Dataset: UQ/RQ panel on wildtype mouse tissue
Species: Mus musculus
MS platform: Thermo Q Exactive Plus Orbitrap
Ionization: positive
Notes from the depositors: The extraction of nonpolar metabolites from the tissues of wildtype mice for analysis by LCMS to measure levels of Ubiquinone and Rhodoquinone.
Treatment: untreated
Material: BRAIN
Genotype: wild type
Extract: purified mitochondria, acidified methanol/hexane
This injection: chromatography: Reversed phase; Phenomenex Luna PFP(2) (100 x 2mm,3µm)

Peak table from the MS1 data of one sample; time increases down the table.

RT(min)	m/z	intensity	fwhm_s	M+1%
11.31	803.450	2.7e4	12	-
11.31	831.485	2.2e4	1	-
11.32	828.544	4.8e4	1	-
11.32	848.460	3.4e4	6	-
11.33	856.485	2.7e4	1	-
11.33	880.588	5.0e4	23	-
11.33	822.630	3.6e4	11	-
11.33	884.549	2.9e4	3	-
11.33	965.488	2.7e4	3	-
11.35	826.572	2.9e4	4	-
11.35	852.488	2.3e4	1	-
11.37	770.497	6.9e4	2	-
11.37	934.550	3.2e4	23	-
11.37	856.477	3.0e4	1	-
11.38	828.545	4.7e4	3	-
11.38	862.527	2.5e4	9	-
11.38	835.642	4.6e4	9	-
11.38	879.581	2.5e4	2	-
11.38	819.601	2.7e4	4	-
11.38	841.576	2.5e4	3	-
11.38	949.520	2.3e4	2	69
11.38	908.650	2.9e4	1	-
11.38	884.554	2.7e4	2	-
11.39	867.454	3.0e4	6	-
11.40	708.504	2.7e4	10	-
11.40	944.496	2.5e4	1	70
11.40	842.587	2.8e4	2	-
11.40	882.500	5.5e4	4	-
11.41	848.458	3.8e4	2	-
11.41	856.500	2.4e4	2	-
11.41	831.498	3.6e4	3	-
11.41	834.509	5.5e4	5	-
11.42	704.535	3.0e4	1	-
11.42	631.551	3.6e4	2	-
11.42	826.571	2.7e4	1	-
11.43	834.256	3.0e4	2	-
11.43	819.599	2.8e4	3	-
11.45	834.263	2.7e4	2	-
11.45	841.575	2.7e4	1	-
11.45	817.555	2.6e4	8	-
11.45	841.567	2.8e4	3	-
11.45	914.432	2.5e4	1	-
11.46	890.456	2.9e4	2	-
11.46	826.562	2.4e4	2	-
11.46	886.561	4.2e4	1	-
11.46	828.545	5.1e4	1	-
11.46	879.569	2.4e4	2	-
11.46	745.569	2.4e4	1	-
11.47	879.582	2.5e4	2	-
11.47	927.523	2.5e4	3	-
11.47	908.510	2.8e4	1	-
11.47	855.563	2.4e4	8	-
11.48	965.487	2.7e4	7	-
11.48	882.497	6.0e4	2	-
